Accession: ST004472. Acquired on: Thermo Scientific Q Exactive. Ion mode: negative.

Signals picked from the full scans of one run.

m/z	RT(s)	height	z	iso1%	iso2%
197.020	64	4.9e4	-	-	-
223.029	64	4.4e4	-	-	-
234.931	64	3.7e4	-	-	-
250.048	64	3.3e4	-	-	-
156.018	64	3.1e4	-	-	-
278.938	64	3.0e4	-	-	-
158.015	64	1.1e4	-	-	-
229.009	65	7.4e4	-	-	-
276.978	65	6.7e4	-	-	-
242.961	65	5.2e4	-	-	-
239.059	65	4.6e4	-	-	-
199.954	65	4.5e4	-	-	-
356.915	65	4.1e4	1	32	50
97.965	65	2.6e4	-	-	-
277.941	65	1.7e4	-	-	-
448.948	65	1.7e4	-	-	-
266.001	65	1.4e4	-	-	-
416.022	65	1.2e4	-	-	-
528.886	65	1.1e4	-	-	-
320.938	65	1.0e4	-	-	-
225.124	65	9.4e3	-	-	-
233.934	65	8.6e3	-	-	-
163.987	65	8.4e3	-	-	-
173.118	65	8.1e3	-	-	-
206.942	65	3.9e4	-	-	-
138.071	65	1.6e4	-	-	-
184.008	65	8.5e3	-	-	-
140.024	65	8.4e3	-	-	-
199.134	65	8.3e3	-	-	-
302.928	66	7.8e4	1	16	-
241.001	66	7.6e4	-	-	-
344.975	66	5.4e4	1	18	-
108.021	66	4.4e4	-	-	-
301.931	66	3.7e4	-	-	-
343.978	66	3.0e4	-	-	-
313.078	66	8.0e3	-	-	-
185.154	66	8.0e3	-	-	-
447.952	67	1.4e4	-	-	-
225.062	67	1.3e4	-	-	-
305.957	67	9.6e3	-	-	-
259.975	67	7.9e3	-	-	-
167.071	67	7.6e3	-	-	-
149.060	68	9.2e3	-	-	-
187.097	69	8.0e3	-	-	-
129.019	69	7.5e3	-	-	-
258.975	69	9.0e4	-	-	-
484.878	69	2.7e4	1	33	-
355.919	69	1.9e4	-	-	-
483.882	69	1.8e4	-	-	-
275.981	69	1.7e4	-	-	-
526.925	69	1.1e4	-	-	-
525.929	69	9.8e3	-	-	-
277.978	69	9.6e3	-	-	-
382.902	69	9.1e3	-	-	-
136.048	69	9.0e3	-	-	-
213.149	69	8.7e3	-	-	-
97.029	69	8.2e3	-	-	-
120.987	70	2.5e4	-	-	-
163.999	70	1.2e4	-	-	-
125.035	70	8.8e3	-	-	-
126.860	72	2.0e4	-	-	-
187.026	73	1.4e4	-	-	-
330.919	74	8.0e4	-	-	-
380.905	74	6.5e4	1	25	-
332.916	74	3.3e4	-	-	-
311.912	74	2.7e4	-	-	-
278.928	74	1.5e4	-	-	-
403.945	74	1.4e4	-	-	-
121.015	74	1.2e4	-	-	-
316.739	74	1.1e4	-	-	-
171.832	74	9.5e3	-	-	-
210.015	74	9.4e3	-	-	-
314.905	75	4.2e4	-	-	-
275.935	75	3.9e4	-	-	-
440.872	75	3.3e4	-	-	-
379.909	75	3.1e4	-	-	-
404.941	75	3.0e4	-	-	-
329.922	75	2.1e4	-	-	-
562.856	75	1.3e4	-	-	-
355.187	75	1.0e4	-	-	-
422.952	75	8.9e3	-	-	-
330.156	75	1.4e4	-	-	-
186.031	75	1.1e4	-	-	-
114.897	76	2.3e4	-	-	-
162.982	76	8.1e3	-	-	-
103.981	77	8.5e3	-	-	-
120.009	77	7.9e3	-	-	-
136.974	78	1.2e4	-	-	-
561.860	78	9.0e3	-	-	-
198.004	78	8.8e3	-	-	-
206.009	78	9.6e3	-	-	-
118.016	78	9.3e3	-	-	-
175.001	78	9.1e3	-	-	-
160.039	79	7.7e3	-	-	-
189.030	80	4.9e4	-	-	-
137.967	80	3.1e4	-	-	-
112.988	80	2.6e4	-	-	-
277.931	80	2.5e4	-	-	-
390.885	80	1.9e4	-	-	-
170.036	80	1.3e4	-	-	-
95.976	80	1.2e4	-	-	-
112.955	80	1.2e4	-	-	-
98.956	80	1.0e4	-	-	-
200.023	80	9.9e3	-	-	-
180.989	80	9.4e3	-	-	-
225.015	80	8.5e3	-	-	-
208.036	80	7.7e3	-	-	-
329.152	80	7.3e4	-	-	-
222.990	80	6.3e4	-	-	-
160.026	80	4.1e4	-	-	-
299.971	80	3.2e4	-	-	-
161.010	80	3.0e4	-	-	-
95.952	80	2.9e4	-	-	-
151.948	80	2.5e4	-	-	-
257.925	80	2.4e4	-	-	-
313.908	80	2.2e4	-	-	-
207.004	80	1.7e4	-	-	-
205.025	80	1.5e4	-	-	-
482.918	80	1.4e4	-	-	-
316.879	80	1.2e4	-	-	-
164.021	80	1.2e4	-	-	-
155.021	80	1.2e4	-	-	-
188.010	80	1.1e4	-	-	-
189.005	80	1.1e4	-	-	-
302.965	80	1.1e4	-	-	-
222.107	80	1.1e4	-	-	-
116.975	80	1.1e4	-	-	-
185.010	80	1.0e4	-	-	-
139.003	80	8.7e3	-	-	-
187.015	80	8.1e3	-	-	-
133.002	80	7.7e3	-	-	-
232.036	80	7.7e3	-	-	-
126.950	81	3.0e4	-	-	-
360.935	81	2.8e4	-	-	-
114.975	81	2.3e4	-	-	-
87.003	81	2.0e4	-	-	-
518.849	81	1.9e4	-	-	-
439.875	81	1.7e4	-	-	-
221.994	81	1.5e4	-	-	-
396.865	81	1.5e4	-	-	-
175.015	81	1.4e4	-	-	-
257.015	81	1.3e4	-	-	-
159.042	81	9.9e3	-	-	-
217.025	81	9.3e3	-	-	-
118.918	82	7.7e4	-	-	-
250.981	82	7.4e4	-	-	-
209.934	82	3.9e4	-	-	-
335.902	82	3.7e4	-	-	-
191.010	82	3.4e4	-	-	-
190.014	82	3.2e4	-	-	-
79.957	82	2.9e4	-	-	-
147.946	82	2.8e4	-	-	-
252.978	82	2.8e4	-	-	-
163.026	82	2.5e4	-	-	-
141.923	82	2.3e4	-	-	-
108.031	82	2.3e4	-	-	-
301.967	82	2.1e4	-	-	-
378.945	82	1.7e4	-	-	-
259.920	82	1.5e4	-	-	-
167.994	82	1.5e4	-	-	-
180.005	82	1.4e4	-	-	-
148.004	82	1.4e4	-	-	-
210.004	82	1.3e4	-	-	-
192.030	82	1.3e4	-	-	-
178.037	82	1.2e4	-	-	-
325.004	82	1.2e4	-	-	-
152.010	82	1.0e4	-	-	-
195.906	82	9.4e3	-	-	-
203.032	82	9.1e3	-	-	-
517.852	82	8.1e3	-	-	-
105.046	83	5.4e4	-	-	-
236.953	83	4.6e4	-	-	-
126.859	83	3.0e4	-	-	-
143.025	83	2.9e4	-	-	-
107.025	83	2.2e4	-	-	-
340.924	83	1.6e4	-	-	-
121.015	83	1.5e4	-	-	-
354.955	83	1.5e4	-	-	-
164.994	83	1.3e4	-	-	-
197.994	83	1.3e4	-	-	-
160.015	83	1.3e4	-	-	-
161.021	83	1.2e4	-	-	-
178.014	83	1.1e4	-	-	-
193.025	83	1.1e4	-	-	-
167.018	83	1.0e4	-	-	-
136.004	83	9.6e3	-	-	-
166.025	83	9.5e3	-	-	-
178.026	83	9.5e3	-	-	-
260.918	83	9.4e3	-	-	-
83.001	83	9.2e3	-	-	-
151.015	83	8.8e3	-	-	-
183.037	83	7.0e4	-	-	-
357.938	83	5.9e4	-	-	-
303.997	83	4.9e4	-	-	-
417.904	83	3.9e4	-	-	-
143.991	83	3.9e4	-	-	-
338.931	83	2.8e4	-	-	-
237.950	83	2.7e4	-	-	-
357.175	83	2.5e4	-	-	-
381.974	83	2.3e4	-	-	-
